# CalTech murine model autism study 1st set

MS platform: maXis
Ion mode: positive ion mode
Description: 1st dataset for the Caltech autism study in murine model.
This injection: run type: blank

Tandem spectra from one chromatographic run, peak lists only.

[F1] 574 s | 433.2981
75.025:9 90.976:11 119.085:25 123.945:11 194.997:15 197.001:10 197.977:13 198.009:9 213.004:14 229.000:35 247.013:12 267.092:19 271.153:9 281.121:15 283.267:9 388.110:9 389.019:10 417.457:11 429.806:12 431.083:10 431.206:11 433.297:100

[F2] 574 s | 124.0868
107.894:5 124.086:100

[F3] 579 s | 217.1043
82.945:14 90.979:11 93.051:10 117.016:9 119.038:11 125.005:14 140.997:12 152.082:18 157.120:9 181.968:9 184.066:12 192.963:11 199.090:12 217.102:100

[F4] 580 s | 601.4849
180.982:12 182.993:11 194.997:13 196.982:16 197.009:28 198.988:23 211.012:12 213.008:24 214.998:18 229.000:27 232.998:13 247.006:27 263.106:12 267.086:12 281.107:12 306.254:12 332.094:11 351.192:12 380.282:11 471.297:13 599.456:13 601.484:100

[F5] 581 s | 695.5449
80.953:4 169.048:3 204.913:4 231.070:4 239.236:3 248.240:4 291.209:4 327.292:5 359.304:5 458.798:4 487.148:4 503.438:3 535.527:4 552.707:3 553.559:4 657.588:5 675.509:4 677.671:3 692.510:4 693.529:77 693.603:4 695.541:100

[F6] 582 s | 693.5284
108.069:5 131.086:5 137.133:5 158.966:5 179.182:6 201.029:5 250.108:6 323.247:5 344.862:6 353.795:5 406.135:5 407.298:6 413.271:5 420.278:5 497.766:5 509.470:6 522.522:5 523.476:6 677.516:5 691.459:8 691.514:9 693.532:100

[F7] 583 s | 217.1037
129.109:11 136.913:9 147.984:8 170.107:8 176.082:11 186.008:8 201.115:6 205.084:11 217.101:100

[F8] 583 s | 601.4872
90.977:9 153.001:8 164.073:8 180.982:8 195.002:15 197.011:57 198.995:18 210.989:14 212.966:9 213.004:13 214.984:19 229.002:36 230.013:13 230.980:11 256.239:8 267.083:12 269.085:9 281.105:9 309.020:9 582.530:11 599.390:13 601.484:100

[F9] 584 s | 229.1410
124.087:7 133.975:4 145.955:7 153.049:9 159.080:9 160.909:7 184.898:9 189.006:6 195.870:10 229.144:100

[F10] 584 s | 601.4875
113.095:5 178.997:6 197.012:19 198.014:9 198.990:18 199.993:5 210.993:5 213.004:18 214.982:15 215.022:7 229.000:10 230.936:5 231.022:5 232.992:11 247.015:9 276.164:5 281.111:6 344.819:5 509.412:5 593.939:5 599.452:12 601.485:100

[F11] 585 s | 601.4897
164.989:11 165.982:9 179.002:16 194.997:17 197.012:35 198.019:13 210.991:13 213.008:33 214.009:13 214.985:25 228.927:8 228.999:23 229.997:14 231.017:23 232.998:11 246.988:8 247.019:14 249.005:8 267.086:12 281.095:9 517.394:12 601.490:100

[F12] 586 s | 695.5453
123.115:3 159.113:2 171.013:3 214.133:2 256.985:3 286.172:3 305.766:3 327.313:3 363.917:3 417.085:3 463.152:3 485.891:3 523.517:2 552.533:3 660.917:3 672.602:3 676.577:3 677.529:3 682.544:3 692.533:3 693.531:69 695.541:100

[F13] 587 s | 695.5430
140.099:3 171.014:3 172.014:4 232.942:4 291.025:4 313.276:5 323.242:3 339.064:3 358.817:3 369.250:4 373.961:3 404.007:4 461.310:4 488.305:4 558.815:5 657.555:4 687.284:4 692.373:4 692.492:4 693.477:7 693.530:96 695.543:100

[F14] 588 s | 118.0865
94.942:5 118.087:100

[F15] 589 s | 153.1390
139.961:7 153.140:100

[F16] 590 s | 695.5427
93.073:3 97.011:4 122.099:4 125.033:4 158.121:3 262.131:4 305.254:4 311.295:5 372.135:3 404.122:4 407.301:5 522.531:4 523.410:3 638.316:3 658.898:3 663.539:3 679.512:4 691.371:3 692.480:4 692.527:7 693.531:79 695.540:100

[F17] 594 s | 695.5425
117.089:4 199.148:3 213.178:3 225.123:5 274.913:4 282.277:6 283.284:5 285.094:4 335.216:3 338.188:4 395.332:5 481.281:3 486.988:4 491.429:3 635.522:3 653.476:4 692.513:3 693.432:6 693.530:100 693.601:8 693.972:4 695.540:90

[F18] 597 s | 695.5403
174.994:4 186.133:4 220.857:5 303.084:3 311.290:4 313.277:6 314.272:3 368.272:4 479.433:3 522.521:3 552.533:3 634.828:4 637.347:3 664.070:4 675.604:3 692.271:4 693.413:3 693.463:8 693.529:85 693.610:6 693.646:4 695.546:100

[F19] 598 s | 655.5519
137.009:14 152.999:7 154.002:4 155.019:9 171.014:43 172.014:5 173.009:5 228.994:5 323.248:14 325.252:9 389.295:5 391.304:4 407.299:37 408.300:16 409.315:4 635.532:16 637.533:39 638.540:21 639.542:7 640.550:4 653.540:36 655.549:100

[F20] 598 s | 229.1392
121.970:8 130.086:10 142.989:4 148.084:7 148.100:8 163.965:5 175.128:9 181.964:10 189.005:8 229.141:100

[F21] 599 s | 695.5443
137.932:3 164.014:3 192.238:3 282.286:3 307.182:2 344.229:2 389.285:5 445.309:2 570.826:2 608.205:3 680.581:3 692.614:2 693.430:5 693.529:71 693.688:3 695.541:100

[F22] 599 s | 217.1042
80.948:10 133.928:8 192.966:10 195.085:11 198.104:7 217.105:100

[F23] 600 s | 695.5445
81.035:3 149.131:3 159.111:3 184.888:4 185.032:3 208.051:3 247.164:3 283.289:3 305.207:3 311.299:3 389.773:4 407.156:4 492.000:3 541.279:3 616.523:3 635.448:4 679.165:3 692.515:3 693.387:4 693.436:3 693.527:83 695.539:100

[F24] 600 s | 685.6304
121.016:20 137.007:13 138.005:11 153.004:17 171.013:25 172.015:18 281.252:11 355.220:16 391.301:39 392.304:12 407.299:30 579.468:13 599.961:18 607.488:13 643.591:48 644.593:32 645.581:14 653.537:21 668.598:23 683.452:21 683.599:25 685.626:100

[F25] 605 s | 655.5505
137.009:16 153.005:19 155.019:18 171.014:73 245.197:5 247.244:5 323.244:12 325.259:11 333.224:5 389.282:7 391.309:5 407.302:42 408.304:13 409.317:5 635.521:12 636.526:14 637.450:5 637.543:49 638.542:19 639.541:15 653.535:36 655.551:100

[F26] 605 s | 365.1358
90.979:5 109.095:6 111.081:7 160.125:5 162.072:5 177.085:5 177.112:5 179.067:6 179.935:6 184.895:6 212.969:6 226.068:6 226.949:5 242.957:6 249.083:5 298.880:6 323.182:5 335.173:6 337.165:5 339.729:5 363.185:8 365.137:100

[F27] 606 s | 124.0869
115.962:3 124.087:100

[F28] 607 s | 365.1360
80.947:6 121.102:6 207.209:5 226.958:9 227.088:10 229.003:11 254.871:5 283.937:6 284.861:4 285.040:6 305.205:7 305.908:4 306.120:6 320.859:5 356.197:5 363.175:13 363.281:8 363.319:5 365.134:100

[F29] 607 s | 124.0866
84.045:1 124.086:100

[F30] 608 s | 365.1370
107.006:7 133.100:7 149.023:13 158.965:6 184.888:16 197.100:8 199.167:8 226.945:7 229.008:12 234.179:5 240.849:8 260.944:8 263.176:6 264.133:11 295.864:10 301.109:7 318.870:6 322.665:9 346.168:4 363.170:6 363.217:10 365.135:100

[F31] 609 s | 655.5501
95.082:8 137.008:21 153.003:20 154.005:5 155.020:16 171.015:100 172.012:10 173.015:6 174.025:6 323.237:11 325.252:10 389.283:9 407.302:32 408.305:25 581.481:6 635.522:12 636.516:10 637.544:34 638.541:24 639.545:5 653.529:36 655.554:75

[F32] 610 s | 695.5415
115.079:3 176.161:3 187.039:3 225.045:3 283.291:4 365.317:3 367.254:3 380.237:3 384.341:4 391.303:3 497.382:3 513.323:3 523.471:3 576.467:3 618.760:3 637.693:3 658.200:5 677.539:3 681.504:3 692.510:5 693.529:57 695.544:100

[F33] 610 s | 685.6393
83.091:18 129.096:20 137.008:37 138.056:18 153.005:63 155.016:52 156.016:21 171.014:89 391.306:73 400.041:20 407.281:35 407.306:33 408.298:29 468.755:18 523.409:18 550.206:18 643.585:88 644.591:37 666.617:21 683.440:24 683.534:27 685.639:100

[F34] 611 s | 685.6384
137.008:37 141.918:11 153.003:20 154.006:11 171.010:46 179.056:11 280.266:11 333.198:16 339.294:21 355.238:11 388.764:14 391.306:23 401.243:16 407.301:19 643.588:54 644.582:28 649.411:11 653.535:25 668.518:15 683.479:15 683.594:22 685.633:100

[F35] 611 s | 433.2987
119.087:11 129.989:12 137.008:18 162.995:9 171.014:18 190.928:13 194.998:20 197.014:52 199.098:10 214.986:13 229.001:30 231.024:17 232.957:11 241.097:11 267.092:17 297.096:11 355.818:10 389.266:11 393.271:13 415.203:10 431.183:12 433.296:100

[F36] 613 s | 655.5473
115.077:7 137.009:25 153.003:12 155.021:13 171.014:79 172.013:8 323.246:10 325.255:19 327.255:7 389.287:11 407.253:7 407.302:30 408.305:18 409.296:7 635.521:12 636.526:12 637.475:7 637.537:52 638.546:28 639.555:16 653.535:71 655.550:100

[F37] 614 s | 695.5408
206.100:3 213.034:3 227.028:3 282.283:3 338.241:3 641.620:3 692.517:4 693.468:4 693.527:88 695.544:100

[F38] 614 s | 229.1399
95.085:10 97.065:8 111.037:10 121.975:20 147.938:8 148.099:10 173.071:5 173.974:10 185.095:8 185.983:9 187.058:14 205.916:9 211.093:13 229.142:100

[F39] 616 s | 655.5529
137.009:13 153.003:24 154.003:4 155.022:12 156.021:4 171.014:58 172.011:8 223.082:4 324.241:4 325.256:11 403.278:4 407.301:25 408.301:7 409.301:4 635.529:15 636.526:6 637.534:42 638.547:25 639.551:9 653.457:7 653.535:59 655.548:100

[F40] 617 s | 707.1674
184.074:7 223.060:13 225.041:10 286.005:6 297.085:6 299.061:8 355.064:5 357.064:12 372.098:8 373.099:10 379.309:5 391.314:5 432.092:5 534.527:11 691.517:5 691.585:8 703.555:4 704.216:5 704.608:12 705.504:9 705.564:5 707.168:100

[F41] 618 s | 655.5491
83.087:13 137.008:16 138.985:9 153.007:22 155.020:22 171.014:89 211.082:7 237.102:9 323.239:20 325.254:20 326.255:11 407.297:58 408.294:10 409.305:12 635.526:11 637.479:7 637.542:57 638.541:33 639.535:22 652.356:9 653.529:42 655.548:100

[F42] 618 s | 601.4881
179.001:12 180.979:8 194.996:9 196.976:4 197.013:27 198.005:6 198.990:18 213.003:16 214.987:14 216.999:14 229.001:42 230.006:4 232.989:10 247.013:11 248.007:7 267.087:7 281.106:12 420.122:5 505.383:5 584.447:5 598.410:5 601.485:100

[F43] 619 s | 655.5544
81.069:11 109.099:10 137.007:29 153.004:37 155.021:15 171.013:90 172.016:12 183.054:12 189.022:9 323.248:29 325.257:23 367.239:9 403.268:10 407.299:90 408.299:25 635.533:27 637.540:49 638.544:25 639.552:17 652.366:10 653.545:35 655.551:100

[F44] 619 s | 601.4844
171.011:9 178.999:11 194.996:12 196.979:10 197.010:35 198.992:24 210.991:9 213.006:50 214.008:12 214.986:18 229.002:35 231.013:11 232.996:20 247.013:14 248.014:15 267.091:12 281.106:28 348.255:14 454.729:13 492.145:9 525.720:9 601.489:100

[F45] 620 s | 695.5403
101.060:3 120.903:3 267.107:3 282.283:3 383.335:5 395.655:4 407.290:3 447.414:3 472.036:3 520.506:4 552.562:3 642.924:3 678.535:3 679.612:3 683.748:4 690.484:3 691.461:3 691.573:3 692.501:8 693.182:3 693.531:73 695.542:100

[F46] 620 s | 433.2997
155.025:15 191.902:15 196.989:25 197.012:44 198.011:15 198.991:18 214.013:15 214.999:17 216.976:14 217.004:13 229.001:22 247.013:19 250.986:15 267.096:21 279.095:17 284.092:20 301.085:18 343.767:14 388.782:22 389.775:22 393.785:15 433.299:100

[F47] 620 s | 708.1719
107.070:8 129.050:8 170.997:13 177.126:9 207.047:9 217.195:9 258.217:10 299.062:19 356.075:11 357.067:10 379.297:10 379.323:10 408.318:12 446.119:10 672.585:9 691.603:9 692.601:19 705.493:14 705.547:9 706.478:10 706.518:13 708.166:100

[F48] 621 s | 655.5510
137.007:11 153.004:27 155.017:25 171.015:57 172.013:21 173.012:10 249.259:5 323.240:11 324.240:7 325.259:18 333.220:6 407.298:51 408.303:21 619.533:6 635.524:22 636.524:14 637.539:41 638.539:28 639.553:10 653.452:9 653.536:64 655.550:100

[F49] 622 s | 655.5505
108.084:5 137.010:5 154.004:7 171.015:45 172.013:11 247.247:5 271.107:5 325.255:12 407.300:30 408.308:17 409.309:5 635.521:12 636.535:5 637.541:39 638.497:6 638.559:16 639.543:11 641.568:8 653.477:5 653.535:47 653.847:6 655.546:100

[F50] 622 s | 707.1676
107.969:6 171.016:8 224.065:7 233.180:6 297.073:7 313.269:7 323.249:8 355.069:9 357.081:7 359.023:8 373.093:19 379.315:13 431.087:12 447.118:9 579.355:9 650.744:7 691.612:12 703.582:8 704.597:8 705.491:9 705.587:8 707.166:100

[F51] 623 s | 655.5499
81.070:4 137.009:17 153.003:22 155.021:13 169.037:4 171.015:44 172.012:4 175.137:4 247.239:7 267.271:4 323.240:9 324.247:6 325.253:9 389.281:8 407.299:37 408.301:6 409.326:5 635.526:6 637.542:49 638.541:20 653.535:45 655.549:100

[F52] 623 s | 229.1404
85.104:8 113.106:10 142.991:5 149.081:6 161.018:7 168.076:6 181.981:8 184.894:9 188.079:12 189.117:20 199.099:11 211.125:9 229.139:100

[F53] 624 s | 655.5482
137.007:8 153.004:10 155.019:21 169.105:5 171.014:53 325.252:15 337.277:5 339.236:5 367.251:5 391.314:11 407.300:51 408.303:26 606.200:5 612.762:5 635.527:16 636.536:12 637.540:53 638.540:22 639.535:6 641.562:13 653.538:47 655.549:100

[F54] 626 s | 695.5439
81.071:6 137.009:4 188.898:4 215.167:4 216.160:3 225.039:6 233.174:3 281.279:4 282.279:4 298.916:3 311.224:3 319.158:3 387.248:3 455.393:4 674.611:5 677.557:4 681.398:3 692.824:4 693.252:3 693.443:6 693.532:64 695.540:100

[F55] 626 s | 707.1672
166.131:11 184.074:14 191.179:9 224.068:9 267.013:10 285.225:9 287.009:11 300.061:12 355.072:9 371.102:9 379.315:13 380.314:10 447.122:15 455.305:10 536.014:11 579.366:11 691.573:12 691.612:18 704.501:11 704.584:15 705.505:11 707.167:100

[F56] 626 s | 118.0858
94.943:6 112.962:10 118.087:100

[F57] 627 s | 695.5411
117.090:8 265.170:3 282.273:3 305.871:2 346.786:2 357.155:2 377.999:4 383.326:3 414.310:3 418.293:2 430.909:3 451.361:2 496.205:3 539.496:3 630.729:2 663.556:3 691.032:3 691.501:4 692.478:3 692.513:11 693.528:70 695.539:100

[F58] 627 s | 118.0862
116.006:10 118.086:100

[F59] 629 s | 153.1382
91.927:8 132.957:6 143.984:4 153.140:100

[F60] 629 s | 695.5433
81.030:4 95.087:4 171.010:5 208.910:3 215.098:3 234.173:4 282.279:6 379.937:3 407.299:4 423.150:3 428.288:5 436.306:4 445.286:4 522.517:4 523.480:5 674.083:3 690.513:4 692.511:9 692.575:4 693.468:8 693.526:74 695.544:100
